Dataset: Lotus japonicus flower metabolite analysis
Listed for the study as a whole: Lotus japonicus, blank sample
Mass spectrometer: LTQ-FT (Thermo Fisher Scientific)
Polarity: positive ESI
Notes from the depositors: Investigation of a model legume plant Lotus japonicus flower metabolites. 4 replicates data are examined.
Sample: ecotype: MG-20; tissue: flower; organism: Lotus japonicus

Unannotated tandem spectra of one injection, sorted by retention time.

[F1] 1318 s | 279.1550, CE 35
<mzs>263.177 262.060 234.847 181.078 179.991 164.071 162.889 144.911 127.032 85.067</mzs>
<intensities>9.3 100.0 15.0 3.2 69.0 2.3 38.1 20.8 2.9 2.3</intensities>

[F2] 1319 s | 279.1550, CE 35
<mzs>263.174 262.049 234.803 181.034 179.985 164.060 162.871 145.002 127.072 84.996</mzs>
<intensities>9.0 100.0 13.9 2.9 83.1 2.1 45.2 20.7 3.8 2.7</intensities>

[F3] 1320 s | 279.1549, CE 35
<mzs>263.168 262.042 234.901 181.009 179.998 164.089 163.057 145.000 127.067 85.027</mzs>
<intensities>9.0 100.0 15.5 4.4 80.7 2.9 34.9 19.0 2.7 2.4</intensities>

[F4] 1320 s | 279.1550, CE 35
<mzs>263.062 262.101 234.812 181.143 180.063 164.007 162.868 145.083 126.909 85.075</mzs>
<intensities>9.1 100.0 14.8 3.7 84.4 2.5 42.5 20.8 3.0 2.4</intensities>

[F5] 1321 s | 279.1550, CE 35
<mzs>263.173 262.050 234.805 181.152 180.080 163.959 162.870 145.072 127.017 85.079</mzs>
<intensities>8.7 100.0 18.2 3.0 78.4 1.9 41.7 18.4 3.1 2.7</intensities>

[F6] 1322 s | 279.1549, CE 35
<mzs>263.171 262.098 234.813 181.169 180.082 163.823 162.917 144.957 127.033 85.051</mzs>
<intensities>9.5 100.0 16.5 2.6 81.1 1.7 43.7 19.4 2.9 2.7</intensities>

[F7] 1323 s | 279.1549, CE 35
<mzs>263.099 262.065 234.799 181.107 179.991 164.048 162.859 145.124 126.956 85.012</mzs>
<intensities>11.7 100.0 16.7 3.9 76.8 1.8 45.9 15.4 2.9 2.3</intensities>

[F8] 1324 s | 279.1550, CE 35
<mzs>263.242 262.184 234.878 234.248 181.147 180.071 162.852 144.974 127.065 85.004</mzs>
<intensities>10.1 100.0 14.1 2.4 3.9 86.0 46.3 18.2 4.8 2.6</intensities>

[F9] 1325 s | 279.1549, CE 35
<mzs>263.189 262.121 234.854 205.023 181.159 180.031 162.927 145.025 127.004 85.064</mzs>
<intensities>13.6 100.0 17.5 1.6 3.6 79.4 45.8 19.8 4.1 3.8</intensities>

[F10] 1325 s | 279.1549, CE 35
<mzs>263.174 262.115 234.917 204.917 181.041 180.011 162.893 144.897 127.172 85.061</mzs>
<intensities>9.6 100.0 18.6 2.4 3.3 90.1 45.8 21.0 2.1 2.5</intensities>

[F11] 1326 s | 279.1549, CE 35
<mzs>263.177 262.124 234.822 181.110 180.053 164.026 162.916 144.984 127.066 85.009</mzs>
<intensities>10.0 100.0 19.1 3.1 85.0 1.7 48.3 18.7 2.7 2.6</intensities>

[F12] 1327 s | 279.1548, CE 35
<mzs>263.119 262.100 234.809 204.973 181.164 180.164 163.928 162.906 145.008 126.946</mzs>
<intensities>8.3 100.0 16.0 2.7 5.1 81.3 3.0 47.5 18.8 3.6</intensities>

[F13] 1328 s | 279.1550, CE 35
<mzs>263.049 262.036 234.889 181.146 180.045 164.038 162.916 145.056 127.066 85.105</mzs>
<intensities>9.4 100.0 11.2 3.7 79.3 1.9 35.6 18.8 2.9 2.6</intensities>

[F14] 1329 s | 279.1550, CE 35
<mzs>263.071 262.082 234.847 204.945 181.127 180.021 162.818 145.065 127.065 85.094</mzs>
<intensities>9.5 100.0 15.1 2.8 3.1 85.2 40.8 17.8 2.5 2.6</intensities>

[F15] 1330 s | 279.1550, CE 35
<mzs>263.071 262.040 234.860 204.889 181.126 180.046 162.875 145.006 127.080 85.049</mzs>
<intensities>8.7 100.0 18.6 2.2 3.7 80.9 45.3 18.5 3.6 2.5</intensities>

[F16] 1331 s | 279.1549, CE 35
<mzs>263.169 262.056 234.814 204.879 181.137 179.999 162.935 144.926 127.081 84.997</mzs>
<intensities>7.8 100.0 14.3 3.5 3.0 77.0 45.4 17.0 3.5 2.1</intensities>

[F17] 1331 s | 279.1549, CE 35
<mzs>263.194 262.088 234.833 204.945 181.088 180.118 163.036 144.943 127.019 84.946</mzs>
<intensities>9.9 100.0 15.5 4.3 4.6 80.8 38.8 18.5 3.1 2.7</intensities>

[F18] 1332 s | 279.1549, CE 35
<mzs>263.188 262.119 234.857 204.927 180.951 180.016 164.013 162.913 144.927 84.992</mzs>
<intensities>9.8 100.0 20.5 4.0 3.5 90.3 3.1 44.0 21.8 2.6</intensities>

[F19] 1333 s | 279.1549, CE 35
<mzs>263.138 262.056 234.783 204.897 181.116 180.024 163.904 162.933 145.050 84.915</mzs>
<intensities>8.6 100.0 15.9 4.4 3.5 68.6 2.1 34.8 18.1 2.1</intensities>

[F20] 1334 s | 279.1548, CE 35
<mzs>263.120 262.128 261.234 234.872 204.985 181.181 180.067 162.911 145.032 84.980</mzs>
<intensities>9.9 100.0 10.1 16.7 4.9 3.8 78.1 44.9 20.0 3.2</intensities>

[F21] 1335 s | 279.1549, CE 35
<mzs>263.121 262.045 234.814 233.064 204.938 181.111 180.004 162.921 144.903 127.002</mzs>
<intensities>8.8 100.0 16.3 2.4 4.2 4.7 74.8 41.3 19.3 2.8</intensities>

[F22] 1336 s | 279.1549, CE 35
<mzs>263.151 262.160 234.913 204.952 181.150 180.122 162.861 149.008 144.985 85.068</mzs>
<intensities>10.0 100.0 16.7 6.2 3.6 88.1 50.5 2.9 21.2 3.5</intensities>

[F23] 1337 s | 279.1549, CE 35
<mzs>263.188 262.036 234.741 204.930 181.091 180.021 162.902 145.014 127.106 85.033</mzs>
<intensities>7.3 100.0 15.6 5.9 3.6 79.5 39.5 18.3 3.3 3.0</intensities>

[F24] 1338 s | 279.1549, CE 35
<mzs>263.121 262.172 234.795 204.905 180.080 162.890 162.197 149.034 145.045 85.099</mzs>
<intensities>13.1 100.0 18.9 6.4 86.8 45.8 4.4 3.8 19.8 3.1</intensities>

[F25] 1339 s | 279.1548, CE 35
<mzs>263.165 262.105 261.104 234.891 204.858 181.106 180.060 162.867 145.029 127.098</mzs>
<intensities>13.0 100.0 8.0 20.8 6.8 4.6 97.6 51.4 20.7 3.3</intensities>

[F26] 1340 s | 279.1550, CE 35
<mzs>263.094 262.040 234.862 204.852 181.039 180.009 162.868 145.008 126.994 97.973</mzs>
<intensities>10.3 100.0 14.6 5.3 3.0 77.1 38.1 16.2 2.8 2.9</intensities>

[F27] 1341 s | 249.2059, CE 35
<mzs>230.948 191.076 175.032 174.098 173.053 134.991 132.973 117.115 114.986 101.042</mzs>
<intensities>5.4 1.9 5.3 4.4 100.0 1.1 1.8 13.1 37.1 5.3</intensities>

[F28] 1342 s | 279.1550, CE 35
<mzs>263.228 262.130 261.224 204.914 181.127 180.093 164.079 162.815 144.993 126.983</mzs>
<intensities>7.9 100.0 10.6 9.3 3.9 83.4 2.5 43.8 18.9 3.2</intensities>

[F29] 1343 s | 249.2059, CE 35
<mzs>231.106 190.920 175.134 174.219 173.057 132.945 117.039 115.939 114.953 100.995</mzs>
<intensities>4.0 1.1 5.6 5.9 100.0 1.8 13.7 1.1 30.4 6.1</intensities>

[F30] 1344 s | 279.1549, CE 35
<mzs>263.219 262.107 261.330 234.803 205.029 181.068 180.024 162.903 149.121 145.048</mzs>
<intensities>14.3 100.0 20.7 20.1 7.9 5.4 90.6 48.7 5.0 22.5</intensities>

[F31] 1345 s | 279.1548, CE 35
<mzs>263.037 262.129 261.328 234.752 205.026 180.065 162.839 149.101 145.133 98.110</mzs>
<intensities>10.4 100.0 10.4 16.2 8.8 86.0 48.7 3.1 18.1 3.0</intensities>

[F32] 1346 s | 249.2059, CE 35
<mzs>230.971 230.268 174.937 173.942 173.000 133.018 117.050 114.956 101.042</mzs>
<intensities>5.1 1.0 5.3 5.3 100.0 1.4 11.7 31.9 6.9</intensities>

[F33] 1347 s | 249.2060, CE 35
<mzs>231.014 191.103 174.998 173.985 172.988 133.070 117.080 116.070 114.987 100.903</mzs>
<intensities>4.6 1.4 5.2 5.9 100.0 1.6 11.2 1.9 26.4 5.1</intensities>

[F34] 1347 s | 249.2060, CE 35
<mzs>231.037 230.209 174.911 174.030 172.993 133.027 116.981 115.995 114.978 101.002</mzs>
<intensities>3.9 1.1 6.0 3.9 100.0 1.2 11.2 1.4 30.4 5.3</intensities>

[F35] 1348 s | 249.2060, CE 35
<mzs>231.011 191.131 174.963 174.017 173.020 133.091 117.035 116.050 114.980 100.976</mzs>
<intensities>4.7 1.1 6.4 4.5 100.0 1.6 13.5 1.4 34.4 6.1</intensities>

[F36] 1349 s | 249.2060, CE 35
<mzs>231.162 191.189 175.075 174.119 172.997 132.962 117.048 115.860 114.940 101.005</mzs>
<intensities>4.8 1.5 5.8 3.7 100.0 2.0 13.3 1.4 30.2 6.5</intensities>

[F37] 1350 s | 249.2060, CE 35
<mzs>231.095 191.196 175.010 173.954 172.974 132.991 117.003 114.969 100.981</mzs>
<intensities>4.9 1.3 5.6 4.2 100.0 1.3 11.2 32.3 5.2</intensities>

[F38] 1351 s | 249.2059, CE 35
<mzs>231.082 191.106 175.002 174.137 173.012 133.050 117.058 116.102 114.947 100.918</mzs>
<intensities>4.1 1.7 6.2 4.1 100.0 1.5 11.3 1.6 32.5 6.3</intensities>

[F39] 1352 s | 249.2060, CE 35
<mzs>230.928 191.109 175.044 174.034 172.991 133.012 117.034 115.872 114.932 100.975</mzs>
<intensities>7.6 1.1 6.8 5.5 100.0 1.8 11.3 2.2 30.3 5.7</intensities>

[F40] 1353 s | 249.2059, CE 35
<mzs>231.154 191.098 174.959 173.984 172.966 117.019 115.046 100.989</mzs>
<intensities>5.3 1.0 6.4 4.2 100.0 12.3 34.6 6.3</intensities>

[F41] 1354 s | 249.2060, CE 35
<mzs>231.103 191.164 174.919 174.051 172.969 135.102 117.078 116.115 114.968 100.912</mzs>
<intensities>4.4 1.2 5.8 5.8 100.0 1.1 11.6 1.9 33.1 5.6</intensities>

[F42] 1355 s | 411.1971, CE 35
<mzs>395.226 394.132 295.949 294.892 258.948 232.143</mzs>
<intensities>3.5 100.0 1.5 74.1 4.7 6.2</intensities>

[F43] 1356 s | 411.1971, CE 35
<mzs>395.099 394.006 295.950 295.005 258.858 232.096</mzs>
<intensities>3.8 100.0 1.0 59.6 3.0 4.8</intensities>

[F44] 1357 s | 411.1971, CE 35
<mzs>395.092 394.087 366.698 294.974 261.989 258.889 232.151</mzs>
<intensities>3.7 100.0 1.1 51.9 1.1 3.2 5.3</intensities>

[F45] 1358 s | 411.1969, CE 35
<mzs>395.036 394.037 294.929 258.978 232.132</mzs>
<intensities>3.0 100.0 53.3 3.8 5.2</intensities>

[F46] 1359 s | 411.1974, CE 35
<mzs>395.069 394.042 366.788 295.770 294.920 262.063 259.047 232.160</mzs>
<intensities>3.7 100.0 1.2 1.5 50.3 1.1 2.0 4.9</intensities>

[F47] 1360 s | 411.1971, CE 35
<mzs>395.191 394.005 366.321 296.052 294.946 259.052 240.743 232.173</mzs>
<intensities>5.2 100.0 2.3 1.4 49.8 2.8 1.0 6.3</intensities>

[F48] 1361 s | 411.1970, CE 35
<mzs>395.193 394.062 366.452 295.883 294.901 262.091 258.874 232.194</mzs>
<intensities>9.6 100.0 1.4 1.6 48.3 1.2 3.5 5.0</intensities>

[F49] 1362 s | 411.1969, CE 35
<mzs>395.078 394.039 366.653 296.118 294.981 258.864 232.144</mzs>
<intensities>6.0 100.0 2.0 1.8 46.9 3.2 5.1</intensities>

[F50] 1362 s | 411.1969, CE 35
<mzs>395.135 394.122 366.836 295.946 294.940 258.837 232.238</mzs>
<intensities>4.5 100.0 1.5 1.1 48.1 2.9 5.1</intensities>

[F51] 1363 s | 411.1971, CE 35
<mzs>394.991 394.036 294.963 262.013 258.877 232.241</mzs>
<intensities>4.0 100.0 45.5 1.1 3.4 5.2</intensities>

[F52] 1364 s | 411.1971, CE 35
<mzs>395.132 394.030 366.702 295.993 294.938 262.062 258.744 240.889 232.155</mzs>
<intensities>6.0 100.0 1.6 2.0 45.1 1.0 2.7 1.2 4.1</intensities>

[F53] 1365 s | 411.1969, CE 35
<mzs>395.071 394.069 366.761 296.047 294.945 258.788 232.108</mzs>
<intensities>3.6 100.0 1.3 1.0 47.5 2.8 5.4</intensities>

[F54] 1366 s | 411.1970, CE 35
<mzs>395.177 394.089 296.107 294.958 258.874 232.257</mzs>
<intensities>5.1 100.0 1.1 50.4 3.3 5.9</intensities>

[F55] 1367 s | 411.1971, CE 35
<mzs>395.145 394.126 296.017 294.898 258.809 232.148</mzs>
<intensities>5.0 100.0 1.5 50.6 3.5 6.0</intensities>

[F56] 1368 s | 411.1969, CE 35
<mzs>395.125 394.060 295.969 294.933 258.890 232.202</mzs>
<intensities>5.6 100.0 2.4 46.6 3.2 5.5</intensities>

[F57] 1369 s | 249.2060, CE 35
<mzs>231.053 193.069 191.071 174.966 174.049 172.966 117.009 114.996 100.993</mzs>
<intensities>5.4 1.0 1.2 5.2 3.4 100.0 10.5 28.6 5.5</intensities>

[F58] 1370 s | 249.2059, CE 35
<mzs>231.019 191.057 174.837 173.993 172.985 159.064 133.029 116.980 114.992 101.041</mzs>
<intensities>4.9 1.3 5.8 2.3 100.0 1.3 1.5 13.0 30.8 6.2</intensities>

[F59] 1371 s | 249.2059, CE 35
<mzs>230.991 191.065 175.076 174.110 172.985 133.104 116.969 116.046 114.933 100.913</mzs>
<intensities>6.5 1.6 6.0 3.9 100.0 1.4 10.8 2.8 35.7 6.8</intensities>

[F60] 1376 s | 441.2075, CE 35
<mzs>423.877 423.131 396.123 324.857 288.820 270.875 262.043 162.975 145.071</mzs>
<intensities>26.8 2.2 1.0 100.0 2.9 2.2 7.1 4.5 1.8</intensities>
